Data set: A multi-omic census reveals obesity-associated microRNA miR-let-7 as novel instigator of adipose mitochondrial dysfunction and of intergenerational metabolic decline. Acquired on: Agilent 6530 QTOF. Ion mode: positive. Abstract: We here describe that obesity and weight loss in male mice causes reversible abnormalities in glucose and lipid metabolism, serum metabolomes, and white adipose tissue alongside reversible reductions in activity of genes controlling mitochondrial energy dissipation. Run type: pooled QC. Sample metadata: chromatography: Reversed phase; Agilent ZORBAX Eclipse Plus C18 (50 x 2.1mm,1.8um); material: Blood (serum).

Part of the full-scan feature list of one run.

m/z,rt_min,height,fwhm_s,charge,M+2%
83.061,3.36,1.8e3,11,-,-
371.192,3.36,1.5e3,5,2,-
159.970,3.36,1.2e3,11,-,-
152.027,3.36,9.3e2,7,-,-
154.968,3.37,1.3e3,9,-,-
172.954,3.37,1.3e3,3,-,-
131.932,3.37,7.4e2,5,-,-
223.992,3.38,1.4e3,10,-,-
109.076,3.39,1.1e3,15,-,-
88.509,3.39,8.1e2,14,-,-
922.350,3.39,9.5e2,2,-,-
89.009,3.39,8.1e2,3,-,-
203.051,3.39,7.6e2,4,-,-
145.048,3.40,1.7e3,9,-,-
156.098,3.40,7.3e2,2,-,-
100.158,3.40,9.4e2,3,-,-
367.149,3.41,3.6e3,3,1,-
42.034,3.41,2.7e3,2,-,-
146.078,3.41,1.3e3,2,-,-
142.961,3.41,1.2e3,10,-,-
59.061,3.41,9.0e2,8,-,-
131.929,3.41,8.2e2,3,-,-
128.072,3.41,7.7e2,2,-,-
130.044,3.42,1.0e3,7,-,-
156.043,3.42,2.3e3,7,-,-
223.992,3.42,1.4e3,3,-,-
173.079,3.42,9.8e2,14,-,-
149.986,3.42,9.1e2,4,-,-
152.025,3.42,8.6e2,3,-,-
142.055,3.42,7.3e2,2,-,-
441.298,3.42,7.1e2,2,-,-
158.962,3.43,3.5e3,120,-,-
159.002,3.43,1.3e3,14,-,-
110.014,3.43,1.6e3,12,-,-
175.098,3.43,8.4e2,3,-,-
172.958,3.45,1.2e3,6,-,-
207.986,3.45,9.4e2,3,-,-
100.156,3.45,9.4e2,2,-,-
183.990,3.45,8.1e2,6,-,-
128.068,3.45,7.2e2,2,-,-
224.127,3.46,1.5e3,7,-,-
124.085,3.46,9.9e2,3,-,-
197.997,3.46,7.2e2,7,-,-
90.510,3.46,1.0e3,4,-,-
254.062,3.47,7.0e2,2,-,-
140.962,3.48,7.6e2,4,-,-
247.115,3.48,7.3e2,4,-,-
266.011,3.48,3.3e3,4,-,-
210.050,3.48,3.1e3,4,-,-
385.084,3.48,2.3e3,3,1,-
550.164,3.49,2.9e3,2,1,-
378.136,3.49,2.2e3,3,-,-
520.204,3.49,1.6e3,2,1,-
534.189,3.49,1.5e3,3,1,-
572.142,3.49,1.5e3,2,1,-
119.074,3.49,1.1e3,3,-,-
148.076,3.49,1.1e3,3,-,-
204.041,3.49,9.1e2,3,-,-
168.201,3.49,8.3e2,3,-,-
190.109,3.50,1.2e3,2,-,-
369.110,3.50,1.1e3,3,-,-
594.128,3.50,1.0e3,3,-,-
265.819,3.50,9.9e2,3,-,-
398.220,3.50,7.8e2,2,-,-
226.062,3.50,7.3e2,2,-,-
250.041,3.50,1.4e3,3,-,-
407.066,3.50,1.1e3,4,-,-
79.055,3.50,1.0e3,3,-,-
189.069,3.50,8.6e2,2,-,-
556.173,3.50,7.3e2,2,-,-
121.140,3.52,4.3e3,5,-,-
223.987,3.53,1.3e3,6,-,-
924.023,3.53,1.1e3,2,-,-
250.093,3.54,3.4e3,2,-,-
195.993,3.54,1.3e3,34,-,-
124.088,3.54,1.0e3,3,-,-
173.078,3.54,9.2e2,3,-,-
194.118,3.55,2.4e3,4,-,-
183.987,3.55,7.9e2,8,-,-
198.000,3.55,7.3e2,4,-,-
136.051,3.55,2.4e3,2,-,-
186.074,3.55,7.0e2,5,-,-
139.966,3.56,9.1e2,3,-,-
350.121,3.57,9.1e2,5,-,-
86.097,3.57,8.1e2,4,-,-
89.008,3.57,7.3e2,6,-,-
168.065,3.57,4.1e3,2,-,-
418.694,3.57,2.9e3,2,2,-
425.685,3.57,2.7e3,2,2,-
241.027,3.57,1.7e3,3,-,-
487.738,3.57,1.6e3,2,2,-
71.050,3.57,1.5e3,3,-,-
555.275,3.57,1.2e3,2,-,-
866.329,3.57,1.2e3,2,1,-
311.070,3.57,1.2e3,2,-,-
197.039,3.57,1.1e3,3,-,-
850.364,3.57,1.1e3,1,-,-
856.375,3.57,1.1e3,2,-,-
176.093,3.57,7.0e2,3,-,-
417.702,3.58,3.5e3,2,2,-
373.035,3.58,2.9e3,2,-,-
343.089,3.58,2.3e3,1,-,-
83.062,3.58,2.1e3,2,-,-
433.168,3.58,1.5e3,2,-,-
99.043,3.58,9.5e2,4,-,-
258.144,3.58,8.1e2,2,-,-
342.209,3.58,7.2e2,3,-,-
537.269,3.58,7.0e2,2,-,-
243.097,3.58,3.1e3,2,-,-
128.066,3.58,1.7e3,2,-,-
117.056,3.58,1.7e3,3,-,-
432.141,3.58,1.3e3,2,-,-
530.135,3.58,1.0e3,1,-,-
161.540,3.58,8.4e2,2,-,-
265.080,3.59,4.0e3,3,-,-
237.088,3.59,2.3e3,2,-,-
267.099,3.59,2.1e3,2,-,-
393.136,3.59,8.7e2,3,-,-
419.313,3.59,8.1e2,6,-,-
329.142,3.59,1.4e3,8,-,-
378.140,3.59,8.9e2,3,-,-
310.130,3.61,1.6e3,7,-,-
943.991,3.61,1.5e3,13,1,-
355.075,3.61,1.9e3,2,-,-
172.096,3.61,1.2e3,3,-,-
130.044,3.61,7.9e2,6,-,-
263.073,3.61,7.5e2,4,-,-
190.108,3.61,7.2e2,2,-,-
207.988,3.62,8.4e2,8,-,-
116.071,3.62,2.5e3,3,-,-
100.157,3.62,1.6e3,3,-,-
176.091,3.62,1.4e3,2,-,-
276.006,3.62,1.2e3,2,-,-
194.005,3.62,8.6e2,2,-,-
142.964,3.62,8.3e2,1,-,-
145.048,3.63,2.2e3,14,-,-
201.995,3.63,1.3e3,3,-,-
345.986,3.63,1.1e3,2,-,-
151.032,3.63,1.0e3,2,-,-
109.076,3.63,1.1e3,21,-,-
139.964,3.63,1.0e3,12,-,-
122.964,3.64,1.8e3,31,-,-
223.990,3.64,1.2e3,12,-,-
151.094,3.64,8.9e2,13,-,-
253.117,3.64,7.8e2,1,-,-
60.045,3.64,4.2e3,8,-,-
83.061,3.64,3.7e3,12,-,-
194.118,3.64,2.1e3,9,-,-
268.117,3.64,1.1e3,2,-,-
64.082,3.64,8.7e2,6,-,-
90.976,3.64,7.3e2,5,-,-
173.078,3.65,2.1e3,7,-,-
102.127,3.65,1.2e3,12,-,-
183.057,3.65,1.1e3,2,-,-
81.521,3.66,4.0e3,30,-,-
182.085,3.66,7.2e2,5,-,-
191.088,3.66,3.5e3,2,-,-
219.134,3.66,2.2e3,2,-,-
262.165,3.66,1.5e3,3,-,-
291.097,3.66,1.4e3,2,-,-
334.182,3.66,1.1e3,1,-,-
124.086,3.66,9.1e2,4,-,-
186.074,3.66,7.7e2,5,-,-
226.128,3.67,2.3e3,1,-,-
318.152,3.67,3.8e3,2,-,-
172.957,3.67,1.3e3,8,-,-
90.009,3.67,1.3e3,21,-,-
365.195,3.67,1.0e3,2,-,-
180.991,3.67,9.7e2,26,-,-
296.174,3.67,9.1e2,3,-,-
394.128,3.67,7.2e2,3,-,-
247.060,3.67,7.1e2,3,-,-
224.126,3.68,1.1e3,8,-,-
275.083,3.68,8.8e2,2,-,-
407.107,3.68,2.5e3,3,-,-
96.959,3.68,7.0e2,3,-,-
68.994,3.69,1.2e3,15,-,-
151.035,3.69,1.1e3,20,-,-
130.084,3.69,7.5e2,3,-,-
110.017,3.69,1.6e3,12,-,-
156.043,3.69,1.4e3,4,-,-
346.183,3.69,1.3e3,1,-,-
261.094,3.69,1.1e3,2,-,-
159.001,3.69,1.1e3,11,-,-
333.107,3.69,1.0e3,2,-,-
272.111,3.70,3.4e3,3,-,-
225.074,3.70,1.3e3,3,-,-
207.983,3.70,1.0e3,4,-,-
84.959,3.70,1.0e3,8,-,-
199.144,3.70,9.7e2,10,-,-
65.019,3.70,7.1e2,6,-,-
182.079,3.71,2.1e3,2,-,-
161.083,3.71,7.9e2,1,-,-
221.092,3.71,3.9e3,9,-,-
116.071,3.71,1.1e3,9,-,-
127.041,3.71,8.4e2,9,-,-
207.085,3.71,8.1e2,2,-,-
106.086,3.72,2.7e3,10,-,-
392.187,3.72,1.1e3,2,-,-
223.991,3.72,1.0e3,4,-,-
